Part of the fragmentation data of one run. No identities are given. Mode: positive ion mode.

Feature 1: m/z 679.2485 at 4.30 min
365.1383:100 337.1041:36 366.1446:13 423.9052:6 500.5577:6 497.1458:5 354.9760:5 205.0096:5 261.9368:5 141.0720:5 279.1103:5 281.9688:5 401.3912:5 533.0030:5

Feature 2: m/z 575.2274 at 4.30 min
337.1089:100 365.1372:38 261.1143:33 160.9933:17 306.9782:17 262.1153:16 366.1431:16 283.3332:16 337.1864:12 338.9793:12 304.9568:12 474.9776:11 298.8847:11 526.5051:11

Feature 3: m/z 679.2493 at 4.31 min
365.1370:100 337.1053:96 131.0890:22 366.1394:22 188.9598:21 325.7386:20 510.9953:19 539.5110:19 237.0720:18 512.9706:17 531.0148:17 636.9692:16 191.0382:15 253.9871:15

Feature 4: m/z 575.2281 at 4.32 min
337.1054:100 261.1125:48 338.1099:31 365.1439:28 167.9381:22 435.0836:20 235.9780:19 366.1488:18 171.0357:17 215.0232:16 412.8352:16 227.0665:15 394.8677:15 425.0188:15

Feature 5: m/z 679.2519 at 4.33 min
365.1422:100 337.1101:91 366.1339:46 518.9463:14 432.9273:13 273.9448:13 356.9807:11 189.0099:11 365.7867:11 375.1969:11 163.0747:10 337.0439:10 277.0564:10 562.9124:10

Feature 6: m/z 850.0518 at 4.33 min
808.0059:100 808.9996:58 227.9267:40 245.9368:30 317.9339:25 613.0604:24 246.9187:22 340.9832:21 676.0066:21 92.0287:18 209.0500:18 743.9847:18 560.8427:18 314.8867:17

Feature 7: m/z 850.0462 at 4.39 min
807.9991:100 850.0496:27 808.9777:15 810.0169:13 245.9418:12 182.9718:11 807.8966:10 271.9304:10 177.0147:10 475.5225:10 754.9940:10 158.9975:9 655.9776:9 462.9746:9

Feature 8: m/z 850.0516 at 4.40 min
808.0019:100 165.9425:16 555.9142:11 245.9321:10 283.9059:9 569.8475:9 239.1294:9 299.9185:9 369.8156:8 548.7474:8 809.0010:8 248.9152:8 307.9781:8 543.9454:8

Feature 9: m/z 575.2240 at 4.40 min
337.1057:100 365.1367:87 261.1140:28 253.9856:18 508.0097:16 130.9972:15 469.0343:14 238.9643:14 417.0927:14 471.9638:14 338.1025:13 85.0649:12 126.1037:12 153.0072:12

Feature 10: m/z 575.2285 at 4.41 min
337.1039:100 365.1375:52 261.1128:51 93.0369:16 312.9552:15 556.5205:14 115.9619:13 338.1010:13 457.9850:13 216.9077:12 429.8595:12 496.0283:12 507.4935:12 219.0611:12

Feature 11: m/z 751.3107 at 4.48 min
437.1970:100 438.1993:40 439.1969:12 337.1073:5 583.0156:5 499.0276:5 227.0743:5 437.3592:4 637.1612:4 654.2290:4 87.0444:4 226.1249:4 323.1833:4 457.9193:4

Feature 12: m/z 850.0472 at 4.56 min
807.9944:100 808.9944:62 563.9882:20 675.9855:19 337.1067:18 196.0193:16 498.9622:16 402.7809:15 462.0874:15 229.9267:14 484.4195:14 211.9417:14 155.8801:14 173.9930:14

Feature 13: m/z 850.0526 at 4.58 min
807.9982:100 280.2455:32 809.0081:21 326.9842:18 763.2655:17 269.9915:17 328.9538:17 248.9139:16 311.0253:16 175.9837:15 202.0513:15 738.3668:15 402.8303:15 156.9213:15

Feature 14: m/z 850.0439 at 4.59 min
808.0062:100 299.9214:15 365.1424:12 810.0053:10 188.1063:8 443.9715:8 663.2655:8 267.9681:8 850.0483:8 141.0012:7 173.0101:7 193.0305:7 245.9313:7 185.9518:7

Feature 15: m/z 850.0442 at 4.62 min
808.0020:100 675.9699:22 226.9146:14 184.9416:13 252.1530:13 646.3347:13 240.9770:12 250.0327:12 451.9621:12 296.1681:12 349.9579:12 389.0014:12 543.9741:11 734.8712:11

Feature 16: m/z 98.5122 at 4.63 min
87.0041:100 96.0081:88 88.0240:17 79.0149:11

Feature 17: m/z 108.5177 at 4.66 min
87.0045:100 96.0088:92 86.0065:75 93.9990:24 95.0297:21 77.9996:15 95.0600:14

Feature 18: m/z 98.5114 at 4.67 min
87.0037:100 96.0083:67 96.0825:15 77.0018:14 85.0189:14 76.0172:13 77.9983:12 83.0456:10 96.0496:5 93.8611:4

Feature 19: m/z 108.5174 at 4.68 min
87.0023:100 96.0102:76 86.0078:17 106.0134:13 105.0151:11 82.9952:11 99.9483:10 100.0412:4

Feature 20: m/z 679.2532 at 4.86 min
365.1402:100 337.1042:55 366.1382:40 338.1096:19 555.0203:17 535.9185:13 93.0669:13 193.0240:13 204.9263:13 277.0096:12 676.3947:12 439.8990:11 534.9195:11 209.0504:10

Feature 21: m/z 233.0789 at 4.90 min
233.0804:100 91.0914:10 215.8146:10 215.0186:9 165.0052:8 196.0356:8 179.1097:8 105.0299:7 175.1251:7 86.0957:6 186.9585:6 152.9844:6 130.9774:6 228.9655:5

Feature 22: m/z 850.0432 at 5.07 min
807.9969:100 850.0480:51 584.0186:25 488.9219:24 281.2084:23 147.9562:21 492.0744:21 489.9351:19 245.9340:18 416.8609:18 171.0535:18 310.8562:18 353.0741:18 168.9627:17

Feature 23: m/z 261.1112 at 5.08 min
261.1144:100 81.0319:21 210.1108:19 222.9008:19 243.1427:15 183.0144:14 169.0850:13 215.1807:12 96.0406:11 135.0010:11 238.0386:10 252.9945:10

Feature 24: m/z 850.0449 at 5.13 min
808.0015:100 245.9345:14 471.9697:13 149.9562:13 675.9649:13 236.9508:13 269.9563:13 563.9720:13 130.8891:12 453.9424:11 186.9304:10 636.0771:10 442.0239:10 393.0769:10

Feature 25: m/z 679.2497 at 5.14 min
337.1060:100 365.1351:92 366.1528:36 365.0923:16 160.9935:15 488.0940:15 324.9423:13 427.1778:13 469.9405:13 171.0371:12 253.1411:12 338.1120:12 209.1366:11 82.9390:11

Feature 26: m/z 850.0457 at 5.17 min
808.0010:100 809.0026:32 563.9605:27 245.9402:26 179.1489:21 307.9365:21 374.8839:21 444.2091:20 234.8696:19 162.9630:17 694.0049:17 136.0631:16 508.1963:15 677.0115:15

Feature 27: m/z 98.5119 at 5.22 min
87.0043:100 97.0081:78 96.0091:65 88.0052:37 82.9798:19 88.0211:15 85.0219:14

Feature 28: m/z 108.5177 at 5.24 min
87.0041:100 96.0090:65 90.9012:21 77.9976:15 97.0126:14 95.0072:12 82.9804:12 98.0098:4

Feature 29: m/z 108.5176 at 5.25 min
96.0091:100 87.0025:45 77.9988:14 96.9979:8

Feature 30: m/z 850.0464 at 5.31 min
808.0053:100 846.5296:47 809.0074:38 850.0574:36 245.9401:30 845.5128:28 249.0201:23 387.9125:21 320.9120:20 201.1227:19 227.0264:19 299.9263:19 296.9815:18 424.8628:18

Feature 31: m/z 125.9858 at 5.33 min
84.9592:100 97.9946:18 105.0347:14 104.0116:11 118.0101:11 102.9725:9 93.0204:8 90.9395:8 125.9855:8 84.0903:8 83.0601:7 116.9594:7

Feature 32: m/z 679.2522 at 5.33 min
365.1385:100 337.1086:59 366.1435:38 366.1161:23 142.9505:16 338.1176:14 416.9142:14 555.0811:14 307.3374:14 620.9457:14 186.9799:14 446.8702:14 150.9720:12 179.0006:12

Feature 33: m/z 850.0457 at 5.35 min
808.0028:100 809.0130:43 846.5272:28 114.9680:15 362.9951:15 446.9152:14 675.9835:14 243.9433:13 435.2135:12 847.5136:12 413.0976:12 343.9490:12 411.9421:12 676.9817:12

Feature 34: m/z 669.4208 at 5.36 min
669.4195:100 283.0345:8 257.1366:7 359.1719:7 381.9051:7 393.8334:7 237.0005:7 197.0117:7 229.9813:7 649.4479:7 373.8516:6 344.8875:6 374.9627:6 531.7963:6

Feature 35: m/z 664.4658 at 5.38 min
89.0598:100 647.4324:67 337.2726:44 133.0855:37 337.1082:36 312.2370:34 233.1918:33 555.8402:33 140.0046:33 664.4628:33 191.1487:30 221.1379:30 192.1121:29 227.0548:29

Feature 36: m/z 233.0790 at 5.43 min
233.0814:100 105.0343:19 220.1459:12 123.0840:9 98.9755:9 105.9351:9 209.0640:8 119.0913:7 188.0903:6 138.0421:6 140.9552:6 223.0967:6 175.0285:6 215.0301:5

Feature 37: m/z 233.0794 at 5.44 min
233.0814:100 217.1602:12 221.9786:8 179.0043:8 189.1295:8 163.0338:7 197.1293:7 83.0202:7 208.9725:7 149.0477:7 174.9007:7 115.9966:6 187.9212:6 152.9376:6

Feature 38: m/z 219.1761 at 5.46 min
219.1775:100 203.9790:21 153.9429:18 176.9498:15 200.1350:14 201.0873:13 105.0358:13 129.0680:12 141.0918:12 173.0938:12 212.9951:12 174.0964:11 81.0341:10 109.8846:10

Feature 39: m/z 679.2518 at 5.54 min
365.1355:100 337.1031:35 338.1091:23 365.1974:16 462.5287:16 82.9447:11 267.0126:11 303.0643:11 365.0127:11 467.2835:11 641.1167:11 326.9796:10 511.3415:10 163.0797:10

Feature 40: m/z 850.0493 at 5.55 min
808.0035:100 850.0404:39 212.0353:23 276.9702:21 523.9532:20 563.9650:20 208.9764:19 226.9149:19 233.9279:19 390.0928:17 267.9979:16 340.9169:16 495.3535:16 497.5433:15

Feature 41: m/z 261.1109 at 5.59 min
261.1097:100 184.1798:21 176.0056:20 130.0780:17 165.9689:16 187.9831:14 191.0259:13 119.9451:13 141.0892:10 169.0836:10 186.0426:9 137.9629:9 236.0493:9 242.2040:8

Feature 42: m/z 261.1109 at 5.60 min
261.1102:100 146.9927:12 216.0244:12 202.0209:11 219.0352:11 149.0595:10 218.9772:10 125.0690:10 181.9972:9 231.0159:9 90.9535:8 149.0112:8 219.1375:8 154.9786:8

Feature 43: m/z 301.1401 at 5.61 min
147.0403:100 266.1893:94 139.1129:90 165.9743:87 75.0394:83 182.9598:77 285.0585:69 80.9470:54 181.0455:52 191.0218:48

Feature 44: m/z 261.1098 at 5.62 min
156.0537:100 110.9760:96 149.0102:78 157.9965:72 109.1024:70 216.0385:70 178.9994:65 129.8924:63 84.0450:61 239.1702:61 159.0626:56 160.9974:56 80.9494:52 141.9583:46

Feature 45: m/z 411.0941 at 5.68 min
411.0887:100 149.0607:35 166.8643:24 198.1363:17 363.9093:16 219.0736:16 125.0932:15 389.9213:15 288.0020:14 367.1820:14 244.9929:14 251.0916:14 265.0746:14 370.4359:13

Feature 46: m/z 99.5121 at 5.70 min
97.0096:100 87.0040:24 88.0052:13 96.0085:6 74.9698:6 78.9975:5

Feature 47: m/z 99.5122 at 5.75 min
87.0053:100 98.0058:72 97.0094:65 96.0084:30 88.0204:26 90.0069:24

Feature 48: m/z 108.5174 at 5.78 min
87.0050:100 96.0059:43 97.0096:12

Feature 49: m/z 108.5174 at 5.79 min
87.0031:100 96.0098:84 98.0143:31 94.0078:16 104.0315:16 96.0342:15 92.0481:13 105.0175:12

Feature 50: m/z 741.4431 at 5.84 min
741.4376:100 737.5099:9 693.4866:9 738.5050:9 338.1106:6 208.9560:6 187.9298:5 648.6514:5 165.0927:5 260.1236:5 722.4340:5 616.4760:5 651.4093:5 266.8193:5

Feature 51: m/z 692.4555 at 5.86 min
692.4588:100 297.1692:24 205.1122:20 89.0581:19 87.0407:19 405.3201:16 647.4548:16 303.2379:15 249.1099:15 235.2570:13 457.1692:13 117.0556:12 131.0211:12 280.1698:11

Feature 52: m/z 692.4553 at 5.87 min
692.4594:100 133.0874:12 337.1055:12 131.0743:10 147.0785:10 303.0598:10 233.1955:9 472.9293:8 165.0804:8 175.0292:8 214.0790:8 342.8510:8 133.0719:7 221.9360:7

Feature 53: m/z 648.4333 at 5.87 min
337.1069:100 648.4314:94 233.1908:31 338.1089:25 133.0881:19 135.1183:17 209.1146:17 333.2038:17 171.1185:16 121.0647:16 377.8948:16 309.1325:14 603.3967:13 478.9257:13

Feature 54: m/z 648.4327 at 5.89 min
337.1055:100 648.4320:40 338.1038:11 133.0895:8 134.0880:6 209.1205:5 87.0435:5 193.1172:5 209.0805:5 180.1080:5 491.2831:5 360.9514:5 97.0569:5 249.1348:4

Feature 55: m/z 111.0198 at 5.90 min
97.0100:100 88.0045:48 106.0140:33 87.0030:22 100.0118:17 77.9983:11 89.0011:11 83.9967:10 101.0040:8 98.0038:7 79.0003:6 96.9854:6 89.1016:5 99.0056:4

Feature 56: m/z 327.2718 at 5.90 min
327.2685:100 77.0048:61 287.0316:28 191.1055:28 325.1941:20 297.8665:19 95.0876:18 119.9521:18 111.0399:16 257.0071:16 161.0992:15 247.0031:15 304.2741:15 309.2325:15

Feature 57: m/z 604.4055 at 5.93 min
604.4099:100 133.0873:23 321.2453:19 197.0096:16 167.0942:15 277.2154:15 89.0584:14 559.3882:13 560.3879:13 241.0099:11 139.0056:11 233.1864:11 150.0698:10 463.8371:10

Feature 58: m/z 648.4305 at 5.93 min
337.1037:100 338.1101:24 603.4171:11 139.0062:10 312.1794:9 483.9659:9 255.1635:9 457.2529:8 206.0697:8 235.8886:8 190.0164:8 403.9618:8 264.2814:7 264.8784:7

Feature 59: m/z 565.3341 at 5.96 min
565.3353:100 337.1000:13 315.1399:9 222.8611:7 474.3757:7 499.1976:6 273.1772:6 110.1084:6 131.0328:6 262.0416:6 472.0269:6 271.0816:6 434.0173:6 455.1442:6

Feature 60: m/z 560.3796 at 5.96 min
515.3552:100 403.2321:76 560.3758:74 155.1048:66 340.9416:52 113.1310:46 458.1191:46 160.9266:42 244.9538:41 267.1516:40 277.2209:40 447.0116:39 146.0199:38 367.2679:38

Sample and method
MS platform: maXis
This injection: run type: blank
Project: CMI - UVA Fecal Metabolomics 10.11.2018
